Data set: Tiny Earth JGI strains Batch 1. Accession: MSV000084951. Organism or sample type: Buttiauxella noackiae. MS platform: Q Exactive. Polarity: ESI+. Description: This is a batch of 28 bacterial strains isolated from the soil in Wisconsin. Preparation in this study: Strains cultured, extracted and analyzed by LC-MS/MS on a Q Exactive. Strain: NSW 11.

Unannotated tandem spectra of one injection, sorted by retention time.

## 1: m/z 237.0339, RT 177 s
ions = [(70.067,49),(84.083,9),(86.099,32),(98.978,13),(110.074,100),(132.961,26),(136.065,9),(136.079,22),(146.063,12),(149.027,9),(150.972,11),(166.065,41),(178.138,35),(188.075,12),(191.976,24),(195.117,42),(223.160,34),(234.129,13)]

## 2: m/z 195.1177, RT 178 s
ions = [(70.067,23),(86.099,9),(98.978,100),(110.074,18),(116.989,36),(120.084,35),(132.961,37),(135.000,6),(136.079,6),(144.084,6),(146.063,35),(150.972,15),(163.022,13),(166.065,10),(177.011,8),(188.075,21),(191.976,17),(195.117,9)]

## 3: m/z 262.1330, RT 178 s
ions = [(70.067,18),(84.083,4),(86.099,13),(110.074,54),(136.065,4),(136.079,10),(138.069,3),(166.065,17),(178.138,18),(191.976,4),(194.133,3),(195.117,22),(223.160,14),(234.129,6),(235.124,3),(251.156,100),(252.160,12),(254.167,24)]

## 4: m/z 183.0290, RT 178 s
ions = [(70.067,14),(86.099,5),(98.978,100),(110.074,10),(116.989,38),(119.022,4),(120.084,32),(132.961,31),(134.999,6),(136.079,4),(146.063,22),(146.977,5),(149.027,6),(150.972,13),(159.000,9),(163.022,12),(166.065,7),(177.011,8)]

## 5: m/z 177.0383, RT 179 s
ions = [(70.067,13),(86.099,4),(98.978,100),(110.074,6),(116.989,38),(119.022,4),(120.084,25),(132.961,22),(135.000,5),(144.084,3),(146.063,15),(146.977,3),(149.027,5),(150.972,10),(159.000,7),(161.033,3),(163.022,7),(169.101,3)]

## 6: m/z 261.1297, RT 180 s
ions = [(70.067,27),(84.083,6),(86.099,15),(110.074,58),(136.065,7),(136.079,15),(166.065,18),(178.138,18),(191.976,5),(194.133,6),(195.117,39),(223.160,14),(234.129,6),(251.156,100),(252.160,12),(254.167,42),(255.171,5),(261.129,16)]

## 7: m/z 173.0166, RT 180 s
ions = [(70.067,10),(86.099,4),(98.978,100),(110.074,4),(116.989,37),(119.022,4),(120.083,31),(132.961,25),(134.999,5),(144.084,4),(146.063,17),(146.977,4),(149.026,7),(150.972,12),(159.000,11),(161.033,4),(163.021,10),(169.101,4)]

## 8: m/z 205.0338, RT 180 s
ions = [(70.067,29),(86.099,11),(98.978,100),(110.074,19),(116.989,46),(118.068,9),(132.961,46),(136.079,12),(144.084,11),(146.063,50),(149.027,8),(150.972,21),(163.022,15),(166.065,10),(177.011,13),(188.075,32),(191.976,27),(195.117,25)]

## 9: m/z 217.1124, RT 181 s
ions = [(70.067,50),(86.099,20),(98.978,75),(110.074,34),(116.989,37),(118.068,21),(132.961,62),(136.079,24),(144.084,21),(146.063,100),(149.027,13),(150.972,29),(163.022,17),(166.065,18),(177.011,14),(188.075,56),(191.976,46),(195.117,64)]

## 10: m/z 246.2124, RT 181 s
ions = [(70.067,71),(84.083,14),(86.099,28),(98.978,13),(110.074,69),(132.962,23),(136.065,19),(136.079,35),(149.027,11),(150.972,12),(166.065,23),(178.138,18),(191.976,24),(194.133,14),(195.118,100),(196.121,10),(223.161,17),(246.212,11)]

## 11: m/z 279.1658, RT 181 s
ions = [(70.067,56),(84.083,11),(86.099,19),(107.052,10),(110.074,67),(136.065,15),(136.079,32),(166.065,16),(178.138,17),(194.133,12),(195.117,100),(196.121,11),(223.160,12),(251.156,86),(252.160,9),(254.167,87),(255.171,11),(261.129,28)]

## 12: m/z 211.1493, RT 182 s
ions = [(70.067,35),(86.099,12),(98.978,100),(110.074,18),(116.989,49),(118.068,14),(132.961,56),(136.079,16),(144.084,16),(145.001,10),(146.063,75),(149.027,11),(150.972,27),(163.022,18),(177.011,13),(188.075,43),(191.976,33),(195.117,44)]

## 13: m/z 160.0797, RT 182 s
ions = [(70.067,7),(98.978,100),(99.981,2),(101.011,3),(102.971,2),(112.994,2),(116.989,29),(119.022,3),(120.083,30),(121.087,3),(132.961,21),(134.999,3),(136.078,2),(144.084,2),(146.063,12),(146.977,3),(149.026,5),(150.972,6)]

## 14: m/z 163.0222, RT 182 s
ions = [(70.067,8),(98.978,100),(101.011,3),(116.989,31),(119.022,3),(120.083,32),(121.087,3),(132.961,23),(134.999,4),(144.084,3),(146.063,13),(146.977,3),(149.026,6),(150.972,7),(159.000,14),(161.015,3),(161.033,4),(163.021,9)]

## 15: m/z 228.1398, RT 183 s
ions = [(70.067,65),(84.083,11),(86.099,23),(98.978,53),(110.074,32),(116.989,25),(132.961,55),(136.065,17),(136.079,28),(146.063,20),(149.027,13),(150.972,25),(166.065,10),(188.075,21),(191.976,38),(194.133,13),(195.117,100),(196.121,11)]

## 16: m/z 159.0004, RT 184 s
ions = [(70.067,7),(98.978,100),(99.981,2),(101.011,3),(102.971,3),(112.994,3),(116.989,30),(119.022,3),(120.083,39),(121.087,4),(132.961,21),(134.999,3),(144.084,2),(146.063,11),(146.977,3),(149.026,5),(150.972,6),(159.000,15)]

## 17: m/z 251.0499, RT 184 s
ions = [(70.067,35),(84.083,7),(86.099,11),(98.063,5),(107.052,6),(110.074,22),(132.961,7),(136.065,9),(136.079,20),(149.027,6),(166.065,7),(191.976,10),(194.133,14),(195.117,100),(196.121,11),(235.124,5),(237.140,6),(246.212,7)]

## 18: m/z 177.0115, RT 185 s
ions = [(70.067,12),(86.099,4),(98.978,100),(116.989,33),(119.022,4),(120.084,42),(121.087,4),(132.961,25),(134.999,4),(146.063,18),(146.977,4),(149.027,6),(150.972,11),(159.000,9),(161.033,4),(163.022,10),(169.101,4),(177.011,7)]

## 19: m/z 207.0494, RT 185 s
ions = [(70.067,31),(86.099,10),(98.978,100),(110.074,10),(116.989,48),(118.068,10),(132.961,51),(136.079,15),(144.084,11),(146.063,54),(146.977,8),(149.027,8),(150.972,24),(163.022,17),(177.011,11),(188.075,35),(191.976,29),(195.117,52)]

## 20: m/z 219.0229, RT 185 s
ions = [(70.067,60),(86.099,20),(98.978,75),(110.074,23),(116.989,33),(118.068,23),(132.961,58),(136.065,13),(136.079,26),(144.084,19),(146.063,90),(150.972,27),(163.022,12),(177.011,11),(188.075,44),(191.976,34),(194.133,14),(195.117,100)]

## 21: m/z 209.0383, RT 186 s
ions = [(70.067,36),(86.099,12),(98.978,100),(110.074,11),(116.989,48),(118.068,13),(132.961,57),(136.079,17),(144.084,15),(146.063,75),(149.027,10),(150.972,28),(163.022,20),(177.011,12),(188.075,44),(191.976,35),(194.133,10),(195.117,65)]

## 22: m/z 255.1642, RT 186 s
ions = [(70.067,29),(84.083,6),(86.099,8),(98.063,4),(107.052,5),(110.074,16),(132.961,4),(136.065,8),(136.079,17),(149.027,5),(166.065,4),(167.122,5),(191.976,6),(194.133,13),(195.117,100),(196.121,10),(237.140,6),(251.156,24)]

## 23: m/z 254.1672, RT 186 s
ions = [(70.068,19),(84.083,4),(86.099,5),(107.052,3),(110.074,10),(120.084,3),(132.962,3),(136.065,5),(136.079,11),(166.065,3),(167.122,3),(191.976,4),(194.134,9),(195.118,71),(196.121,7),(237.140,5),(251.156,16),(254.167,100)]

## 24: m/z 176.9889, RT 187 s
ions = [(70.067,12),(86.099,3),(98.978,100),(101.011,3),(116.989,32),(119.022,3),(120.084,51),(121.087,4),(132.961,22),(134.999,4),(146.063,15),(146.977,3),(149.027,6),(150.972,9),(159.000,10),(161.033,3),(163.022,8),(169.101,4)]

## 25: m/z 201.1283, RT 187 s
ions = [(70.067,29),(86.099,9),(98.978,100),(116.989,41),(118.068,7),(120.084,75),(121.087,7),(132.961,41),(136.079,11),(144.084,9),(146.063,47),(150.972,17),(163.022,13),(177.011,10),(188.075,29),(191.976,22),(194.133,8),(195.117,51)]

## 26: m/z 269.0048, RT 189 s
ions = [(70.067,24),(84.083,4),(86.099,4),(98.063,4),(107.052,4),(110.074,8),(125.074,3),(136.065,5),(136.079,12),(167.122,7),(194.133,12),(195.117,100),(196.121,10),(237.140,5),(251.156,6),(254.167,96),(255.171,10),(261.129,12)]

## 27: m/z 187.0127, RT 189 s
ions = [(70.067,18),(86.099,5),(98.978,100),(116.989,31),(120.084,72),(121.087,7),(132.961,27),(134.999,5),(136.079,6),(144.084,4),(146.063,22),(146.977,4),(150.972,11),(159.000,8),(160.079,4),(163.022,11),(169.101,4),(177.011,6)]

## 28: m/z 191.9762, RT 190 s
ions = [(70.067,21),(86.099,6),(98.978,100),(116.989,34),(120.083,78),(121.087,7),(132.961,31),(136.079,6),(144.084,5),(146.063,28),(150.972,13),(159.000,8),(160.079,5),(163.022,13),(169.101,6),(177.011,7),(188.075,22),(191.976,16)]

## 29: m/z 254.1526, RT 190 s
ions = [(70.068,17),(73.049,3),(84.083,3),(86.099,4),(98.063,2),(107.052,3),(110.074,5),(136.065,4),(136.079,9),(149.027,2),(167.122,4),(191.976,3),(194.134,13),(195.118,100),(196.121,10),(235.124,2),(237.140,6),(251.156,4)]

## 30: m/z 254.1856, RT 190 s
ions = [(70.068,13),(84.083,3),(86.099,3),(98.063,2),(107.052,2),(110.074,4),(125.074,2),(132.962,2),(136.065,5),(136.079,9),(149.027,2),(167.122,4),(191.976,2),(194.134,13),(195.118,100),(196.121,10),(237.140,6),(251.156,4)]
